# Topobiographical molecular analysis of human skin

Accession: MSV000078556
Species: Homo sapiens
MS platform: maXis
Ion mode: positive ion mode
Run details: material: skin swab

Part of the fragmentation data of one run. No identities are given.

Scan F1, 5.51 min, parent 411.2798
119.0845 [100], 155.1086 [61], 166.0043 [61], 168.1115 [68], 183.1370 [57], 185.1335 [55], 211.1379 [64], 222.1548 [61], 259.2118 [55], 267.1201 [55], 281.1921 [61], 312.0964 [61], 323.1405 [55], 325.1486 [57], 333.1453 [55], 334.1331 [55], 338.1500 [64], 399.2163 [68]

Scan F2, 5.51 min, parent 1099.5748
221.1332 [42], 231.1116 [46], 245.1258 [67], 259.1510 [49], 261.1649 [43], 418.2385 [53], 559.2639 [76], 619.2835 [58], 680.3044 [50], 739.3306 [100], 740.3403 [57], 799.3584 [63], 859.3773 [76], 919.3885 [58], 979.4148 [50], 980.4205 [42], 1096.5167 [59], 1097.4550 [46]

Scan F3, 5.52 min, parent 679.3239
337.1054 [45], 338.1086 [7], 365.1357 [100], 366.1380 [21], 367.1419 [6]

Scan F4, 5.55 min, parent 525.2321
150.0663 [51], 156.0749 [45], 175.1490 [100], 209.1089 [43], 249.1922 [47], 257.1577 [47], 264.2133 [64], 268.1284 [43], 291.2218 [43], 321.2383 [45], 354.2745 [45], 409.2574 [47], 471.2633 [45], 471.3453 [64], 473.3689 [45], 489.3570 [64], 507.3576 [47], 522.4245 [51]

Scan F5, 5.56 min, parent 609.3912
138.1398 [26], 235.1379 [30], 254.1663 [27], 266.1721 [32], 267.1479 [43], 337.1071 [45], 363.2672 [36], 365.1302 [32], 401.2608 [31], 430.2501 [29], 436.3046 [29], 449.2272 [36], 456.2284 [30], 514.3354 [27], 585.5402 [30], 592.2968 [31], 606.0626 [27], 607.3384 [100]

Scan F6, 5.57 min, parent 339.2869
105.0346 [4], 337.1041 [100]

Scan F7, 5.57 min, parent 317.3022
105.0330 [22], 111.1147 [5], 123.1169 [5], 125.1312 [5], 141.1272 [6], 149.0594 [100], 150.0625 [27], 151.1120 [5], 161.1269 [5], 183.1333 [6], 193.1613 [6], 245.2262 [5], 263.2357 [10], 281.2477 [11], 299.2575 [9], 300.2633 [5]

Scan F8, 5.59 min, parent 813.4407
91.0534 [47], 117.0702 [38], 149.0641 [42], 155.0839 [36], 181.0993 [53], 189.1288 [36], 196.1263 [38], 251.1787 [100], 253.1498 [37], 311.2054 [41], 349.1765 [37], 429.2444 [36], 451.0453 [36], 513.2509 [69], 557.3351 [37], 682.3125 [37], 733.3433 [63], 811.3370 [41]

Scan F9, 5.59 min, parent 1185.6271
143.0920 [45], 160.0869 [45], 299.1775 [43], 329.1907 [59], 337.0906 [48], 443.2615 [50], 444.2602 [50], 503.2691 [52], 705.3290 [53], 706.3407 [66], 765.3556 [69], 825.3837 [67], 885.3969 [71], 945.3981 [78], 1005.4199 [67], 1006.4304 [90], 1065.4612 [100], 1125.4790 [71]

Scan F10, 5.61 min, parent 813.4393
105.0711 [72], 107.0503 [43], 145.0977 [59], 169.0977 [51], 180.0853 [47], 209.1185 [64], 228.1331 [49], 241.1143 [45], 251.1789 [100], 263.0640 [76], 263.2349 [45], 311.1979 [85], 407.1165 [45], 451.4084 [49], 467.1689 [45], 513.2397 [51], 573.2697 [55], 718.1428 [45]

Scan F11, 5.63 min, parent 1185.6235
171.1191 [42], 181.0998 [32], 207.1203 [35], 301.1511 [35], 303.1767 [25], 504.2905 [40], 623.3290 [30], 765.3314 [32], 825.3705 [37], 938.3622 [25], 945.4111 [76], 1005.4233 [52], 1006.4313 [32], 1065.4427 [100], 1066.4471 [28], 1125.4612 [42], 1181.5439 [44], 1183.5610 [25]

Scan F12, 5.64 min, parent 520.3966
104.1066 [83], 105.0326 [31], 117.0892 [21], 124.9985 [47], 149.1345 [22], 163.0760 [76], 166.0596 [20], 184.0734 [100], 221.1159 [35], 254.1472 [14], 337.0999 [20], 369.1313 [14], 502.3286 [14], 503.2208 [13], 503.3312 [24], 505.3590 [14], 517.3152 [19], 518.4150 [16]

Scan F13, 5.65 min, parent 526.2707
123.0770 [51], 141.0715 [54], 149.0592 [51], 212.1763 [51], 215.0560 [71], 217.1427 [59], 218.1400 [51], 231.1278 [54], 307.2274 [54], 337.1234 [54], 339.9438 [59], 403.2825 [90], 431.2445 [63], 439.3643 [56], 450.3066 [63], 451.1804 [56], 475.3884 [100], 489.3025 [56]

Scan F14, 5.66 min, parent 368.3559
88.0776 [10], 91.0561 [10], 96.0887 [10], 106.0861 [25], 127.1077 [10], 193.1585 [12], 196.0958 [11], 219.1338 [12], 223.1666 [14], 307.2620 [35], 308.2579 [21], 318.1884 [10], 318.9691 [13], 329.1837 [10], 350.2446 [11], 351.1741 [12], 365.1369 [14], 366.1384 [100]

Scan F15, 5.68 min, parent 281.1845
107.0493 [43], 108.0522 [12], 115.0523 [21], 117.0682 [39], 123.0444 [26], 129.0695 [22], 133.0641 [96], 147.0800 [26], 171.1159 [31], 187.1109 [12], 197.0612 [25], 199.0751 [28], 211.0748 [100], 212.0788 [12], 213.0890 [29], 225.0913 [41], 226.0937 [15], 239.1051 [44]

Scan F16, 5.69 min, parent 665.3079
105.0691 [8], 119.0498 [9], 163.0741 [9], 202.0170 [9], 272.0887 [10], 334.0786 [9], 337.1039 [66], 338.1045 [20], 346.2005 [9], 349.1719 [10], 351.1196 [100], 351.1753 [9], 352.1200 [25], 353.1252 [13], 401.1055 [9], 464.7827 [9], 662.4302 [9], 663.3488 [12]

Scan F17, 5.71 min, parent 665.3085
91.0522 [5], 168.0960 [5], 190.0786 [5], 209.1577 [5], 264.1582 [5], 304.1290 [5], 333.2068 [5], 337.1031 [100], 338.1082 [26], 351.1212 [99], 352.1207 [27], 353.0794 [5], 353.1240 [7], 414.7174 [6], 508.7682 [5], 658.4022 [5], 659.3565 [5], 663.3972 [5]

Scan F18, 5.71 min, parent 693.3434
99.9604 [8], 112.9707 [8], 139.1112 [8], 154.0990 [8], 209.1204 [8], 255.0989 [8], 337.1111 [8], 351.1185 [78], 351.2087 [11], 352.1188 [10], 365.1356 [100], 366.1402 [32], 367.1421 [16], 369.2370 [11], 370.2233 [8], 557.8277 [8], 558.2175 [8], 622.2825 [8]

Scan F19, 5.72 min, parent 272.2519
90.0542 [73], 93.0686 [6], 95.0857 [19], 96.0906 [5], 109.1012 [35], 123.1157 [19], 165.1609 [13], 177.1095 [4], 178.1881 [5], 183.1742 [100], 184.1758 [26], 185.1795 [6], 199.1170 [5], 253.2037 [5], 254.2100 [11]

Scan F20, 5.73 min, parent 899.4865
117.0674 [85], 129.0728 [55], 199.1422 [60], 207.1157 [64], 277.1963 [69], 311.1980 [56], 314.2181 [62], 316.1862 [85], 338.2182 [100], 352.1731 [75], 479.2437 [65], 480.2392 [62], 518.2827 [60], 539.2557 [84], 599.2837 [67], 624.2925 [64], 659.3141 [75], 895.4431 [76]

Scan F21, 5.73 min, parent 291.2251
113.9768 [53], 157.0975 [45], 181.0926 [43], 193.1248 [100], 199.0300 [42], 201.0405 [53], 211.1408 [49], 218.1137 [42], 219.1738 [42], 224.1418 [43], 235.0496 [47], 235.1380 [43], 244.9485 [49], 261.2196 [45], 275.2009 [43], 279.2984 [42], 284.1832 [58], 289.2151 [64]

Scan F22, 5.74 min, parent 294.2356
107.0841 [26], 125.0547 [29], 145.1027 [28], 153.1284 [26], 167.1089 [32], 185.0498 [26], 193.1227 [29], 209.1466 [27], 213.1159 [27], 219.2046 [27], 223.1316 [100], 224.1397 [28], 237.2236 [35], 247.1984 [42], 255.2187 [26], 256.1769 [37], 258.1952 [27], 265.2228 [29]

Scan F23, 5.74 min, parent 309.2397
91.0542 [5], 123.0452 [8], 139.1114 [4], 193.1224 [100], 194.1246 [17], 275.1986 [5], 291.1945 [6], 292.2069 [4], 293.2099 [12]

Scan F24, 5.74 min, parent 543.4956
111.0791 [7], 132.0854 [8], 183.1749 [6], 227.1264 [6], 246.0826 [6], 272.2214 [100], 273.2313 [13], 275.1552 [6], 286.1584 [6], 331.1797 [11], 337.1046 [16], 367.2193 [7], 397.1934 [6], 498.5157 [7], 511.3708 [6], 529.2959 [7], 541.2806 [7], 541.3151 [8]

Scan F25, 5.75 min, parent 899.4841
113.0597 [39], 119.0825 [64], 125.0947 [58], 129.0692 [43], 155.0806 [51], 193.0980 [49], 195.1156 [63], 197.1358 [43], 207.1152 [44], 235.1443 [46], 277.1920 [60], 278.2031 [49], 479.2445 [49], 539.2583 [100], 599.2802 [40], 604.3613 [40], 659.3032 [57], 879.5447 [39]

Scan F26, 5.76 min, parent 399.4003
296.2946 [100], 297.2968 [15], 390.2227 [4], 397.2925 [6]

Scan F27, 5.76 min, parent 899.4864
117.0690 [80], 119.0866 [80], 131.0855 [68], 145.1030 [48], 155.0905 [52], 167.0873 [44], 171.0971 [44], 171.1179 [61], 193.1282 [50], 219.1104 [100], 223.1448 [48], 262.2202 [44], 320.2097 [54], 523.1843 [57], 659.2981 [89], 818.3936 [57], 828.5132 [52], 849.8442 [46]

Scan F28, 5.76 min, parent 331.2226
95.0799 [5], 105.0327 [18], 132.8268 [5], 149.0599 [100], 150.0640 [10], 190.0899 [4]

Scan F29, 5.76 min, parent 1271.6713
283.1529 [70], 300.1793 [41], 365.1381 [55], 409.2485 [55], 589.3215 [43], 731.3347 [39], 791.3574 [59], 911.4106 [70], 971.4272 [41], 1031.4495 [67], 1091.4480 [72], 1092.4750 [48], 1093.4467 [48], 1151.4766 [100], 1152.4875 [88], 1211.5012 [51], 1211.5151 [96], 1212.5167 [96]

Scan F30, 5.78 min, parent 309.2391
107.0853 [7], 119.0830 [12], 153.0899 [16], 163.0762 [21], 165.0900 [33], 171.1023 [17], 177.1290 [11], 178.1217 [6], 179.1049 [7], 193.1199 [15], 245.1914 [15], 247.2108 [11], 263.2002 [32], 273.1805 [6], 275.2008 [6], 291.1955 [100], 292.1973 [38], 307.1748 [8]

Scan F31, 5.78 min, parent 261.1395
139.0785 [59], 155.1077 [56], 165.0872 [53], 168.0858 [65], 185.1417 [62], 199.1001 [82], 205.1546 [76], 236.9984 [68], 243.2121 [100], 245.2224 [62], 247.0940 [59], 247.2003 [65], 259.1595 [62], 259.2023 [56]

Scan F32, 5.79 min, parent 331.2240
89.0224 [5], 105.0335 [32], 106.0383 [6], 149.0598 [100], 150.0603 [11], 220.0884 [4], 247.1096 [4], 289.1604 [6]

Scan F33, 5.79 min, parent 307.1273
81.0188 [7], 93.0705 [7], 107.0850 [10], 125.0958 [10], 135.0800 [10], 141.0927 [9], 153.0933 [22], 163.0749 [53], 165.0955 [18], 171.0995 [11], 177.1244 [7], 179.1075 [21], 223.1694 [7], 245.1889 [18], 263.1965 [18], 273.1844 [8], 291.1953 [100], 292.1967 [7]

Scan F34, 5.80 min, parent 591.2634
106.0352 [6], 143.0835 [7], 165.0911 [7], 195.0169 [7], 275.1250 [17], 290.1371 [8], 301.0235 [7], 307.0935 [100], 308.0957 [23], 313.0876 [6], 337.1095 [6], 365.1543 [6], 419.2158 [8], 420.2382 [6], 453.2140 [6], 496.2537 [6], 562.5100 [7], 589.2928 [6]

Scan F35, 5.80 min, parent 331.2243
105.0328 [28], 113.0934 [4], 149.0591 [100], 150.0615 [8], 295.2203 [5]

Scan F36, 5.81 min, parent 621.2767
188.0475 [8], 205.1203 [9], 260.1377 [7], 310.2096 [9], 325.1665 [8], 326.2250 [8], 337.1038 [100], 338.1066 [28], 352.0999 [7], 354.1622 [8], 365.1325 [11], 373.1595 [8], 399.2282 [7], 411.2751 [9], 461.8341 [9], 476.1977 [9], 597.7898 [8], 619.3342 [10]

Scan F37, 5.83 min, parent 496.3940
104.1063 [68], 124.9975 [68], 125.0969 [27], 127.0995 [28], 150.0976 [31], 184.0728 [100], 186.0789 [30], 192.1458 [26], 223.1370 [29], 258.1125 [26], 337.1046 [31], 342.0810 [26], 353.2390 [28], 393.1777 [32], 405.3377 [26], 411.3077 [30], 471.8694 [30], 478.3177 [38]

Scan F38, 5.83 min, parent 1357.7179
496.3027 [23], 555.3471 [38], 795.3898 [28], 997.4457 [30], 1057.4604 [34], 1058.4839 [23], 1117.5000 [28], 1118.4762 [28], 1177.5098 [44], 1178.5004 [76], 1179.5166 [25], 1237.5144 [100], 1238.5312 [50], 1239.5253 [81], 1297.5541 [100], 1298.5365 [44], 1299.5459 [30], 1354.6249 [42]

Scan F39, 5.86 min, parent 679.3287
163.0757 [7], 337.1054 [53], 338.1097 [8], 339.1783 [4], 365.1366 [100], 366.1412 [32], 367.1344 [12]

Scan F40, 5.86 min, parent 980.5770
111.0832 [54], 141.0690 [50], 143.0876 [65], 177.1333 [52], 180.0907 [69], 189.1206 [52], 193.0976 [50], 235.1492 [77], 237.1606 [75], 303.2116 [100], 321.2181 [54], 434.2018 [50], 554.8456 [56], 713.3612 [52], 745.3443 [83], 903.4266 [85], 925.3868 [52], 978.5418 [54]

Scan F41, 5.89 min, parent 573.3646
233.0758 [9], 261.1093 [11], 313.2733 [100], 314.2749 [9], 318.2057 [7], 335.0717 [11], 337.1050 [38], 338.1050 [15], 359.3254 [7], 365.1344 [31], 366.1357 [10], 399.2396 [7], 421.2249 [7], 497.9823 [9], 504.5122 [7], 555.2924 [24], 556.3055 [9], 557.2877 [11]

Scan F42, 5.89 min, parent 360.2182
105.0329 [37], 163.0747 [100], 164.0781 [11]

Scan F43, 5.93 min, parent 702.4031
105.0329 [9], 163.0746 [23], 343.1551 [14], 365.1358 [100]

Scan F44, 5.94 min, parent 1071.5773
105.0710 [69], 159.1173 [78], 171.1199 [57], 221.1296 [58], 247.1406 [40], 248.1606 [51], 389.2445 [57], 471.2599 [52], 592.2897 [40], 711.3382 [100], 734.2852 [37], 772.3857 [40], 831.3752 [81], 833.7563 [45], 891.4123 [72], 911.2875 [40], 1069.4299 [45], 1071.5697 [43]

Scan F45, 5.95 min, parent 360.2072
105.0331 [35], 163.0750 [100], 164.0788 [16]

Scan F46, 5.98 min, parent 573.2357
101.0606 [13], 105.0335 [13], 151.0683 [14], 199.1307 [13], 221.1423 [12], 243.1634 [15], 261.1071 [36], 277.2218 [20], 282.1862 [13], 335.2166 [12], 337.1039 [100], 338.1101 [16], 343.0960 [13], 344.1168 [13], 365.1355 [61], 399.2299 [19], 539.3569 [15], 553.3312 [27]

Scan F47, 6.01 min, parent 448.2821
95.0506 [9], 105.0324 [26], 106.0358 [11], 145.0943 [10], 148.8479 [11], 149.0588 [80], 163.0742 [100], 169.0070 [10], 231.2031 [9], 236.0807 [15], 251.1826 [11], 259.1443 [10], 261.1646 [9], 287.1458 [10], 295.0712 [10], 330.1616 [12], 400.1301 [10], 433.3150 [12]

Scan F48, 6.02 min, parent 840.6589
109.0640 [45], 125.0967 [49], 196.1067 [45], 202.1271 [45], 238.0277 [59], 245.1381 [45], 287.1880 [45], 311.6678 [53], 359.2124 [45], 394.4555 [45], 481.3003 [53], 537.8185 [45], 640.2501 [49], 652.5585 [45], 763.8200 [45], 819.9271 [45], 824.5441 [100], 837.2160 [45]

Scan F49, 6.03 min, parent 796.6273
98.9828 [50], 103.0571 [54], 121.0692 [48], 133.0850 [88], 137.0925 [52], 141.0501 [48], 157.1023 [54], 163.1146 [56], 229.1521 [50], 233.1902 [83], 262.1585 [56], 277.2129 [75], 533.8284 [54], 577.6907 [52], 587.2683 [52], 717.3594 [54], 779.5259 [100], 796.6269 [54]

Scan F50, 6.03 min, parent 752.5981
89.0598 [60], 105.0314 [97], 121.0624 [57], 165.0961 [63], 200.1224 [60], 209.1577 [65], 270.0982 [63], 315.0818 [65], 315.2018 [67], 357.7035 [63], 412.0292 [63], 444.1018 [65], 471.7565 [63], 574.7509 [63], 585.8478 [63], 634.7633 [65], 735.4955 [100], 737.4891 [65]

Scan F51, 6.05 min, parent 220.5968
105.0329 [53], 105.0691 [9], 116.9994 [16], 130.9725 [8], 146.0741 [17], 148.9888 [8], 160.9905 [30], 161.0956 [8], 162.0955 [13], 163.0751 [26], 164.0747 [17], 179.0004 [18], 191.0448 [9], 197.0128 [10], 200.0573 [18], 209.0646 [100], 215.0239 [19], 218.0674 [48]

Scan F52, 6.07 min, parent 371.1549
105.0336 [93], 106.0381 [8], 153.9868 [6], 163.0749 [100], 164.0791 [19], 164.9736 [4], 165.0196 [6], 204.9684 [5], 206.9715 [5], 210.9916 [5], 235.0079 [7], 253.0154 [7], 293.0354 [6], 295.0428 [9], 309.0937 [6], 311.0851 [8], 368.1452 [4], 369.1120 [6]

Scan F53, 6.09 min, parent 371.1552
105.0334 [100], 106.0366 [7], 163.0749 [73], 164.0781 [12], 191.0024 [7], 194.9744 [4], 235.0008 [4], 255.0142 [4], 293.0241 [5], 295.0172 [4], 295.0486 [5], 309.0946 [11], 310.0953 [8], 341.0380 [5], 357.0419 [5]

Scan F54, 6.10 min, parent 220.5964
105.0331 [100], 146.9934 [6], 150.9805 [6], 157.0500 [7], 160.9911 [22], 163.0749 [39], 171.0084 [6], 179.0002 [18], 187.0808 [7], 191.0563 [27], 197.0122 [14], 197.0378 [7], 200.0540 [7], 209.0642 [75], 209.1512 [8], 210.0702 [14], 215.0236 [20], 218.0702 [29]

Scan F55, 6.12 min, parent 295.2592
91.0551 [10], 107.0844 [13], 123.0813 [10], 123.1188 [10], 131.0872 [10], 135.1152 [9], 147.1170 [12], 149.1302 [14], 151.1115 [46], 165.1277 [11], 173.1286 [11], 175.1463 [11], 197.0125 [9], 231.2099 [16], 249.2194 [17], 259.2023 [25], 277.2154 [100], 278.2197 [27]

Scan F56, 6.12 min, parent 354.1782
105.0329 [85], 119.0866 [22], 141.9748 [19], 161.1299 [18], 163.0765 [83], 165.1012 [18], 181.0335 [21], 191.1463 [25], 267.0481 [12], 267.0873 [19], 282.2797 [20], 293.1206 [100], 294.1262 [21], 295.2286 [20], 303.0688 [21], 331.1955 [18], 337.2473 [20]

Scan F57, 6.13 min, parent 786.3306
105.0334 [26], 160.9922 [15], 163.0745 [23], 178.9987 [9], 197.0108 [11], 228.1329 [7], 237.1940 [7], 241.0555 [7], 322.0627 [7], 323.0365 [7], 340.0728 [10], 444.0959 [100], 445.0990 [14], 462.1087 [92], 463.1148 [23], 612.2967 [7], 617.8314 [7], 617.9055 [7]

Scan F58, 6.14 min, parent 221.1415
105.0327 [100], 106.0369 [9], 108.0799 [6], 130.9998 [7], 132.9755 [11], 150.9853 [6], 157.0474 [7], 163.0738 [33], 164.0782 [10], 179.0012 [36], 180.0024 [6], 191.0542 [6], 197.0109 [16], 203.0694 [6], 209.0369 [7], 215.0229 [17], 217.0224 [6], 218.0682 [7]

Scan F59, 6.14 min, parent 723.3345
381.1096 [100], 382.1124 [17], 383.1090 [14]

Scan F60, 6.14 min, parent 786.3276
105.0336 [32], 163.0750 [17], 178.9998 [11], 197.0063 [6], 215.0237 [10], 322.0589 [7], 341.0757 [6], 381.0940 [8], 443.0845 [12], 444.0948 [100], 445.0996 [27], 446.0991 [7], 462.1076 [72], 463.1079 [24], 464.1031 [11], 490.1820 [7], 512.2629 [6], 613.8152 [6]
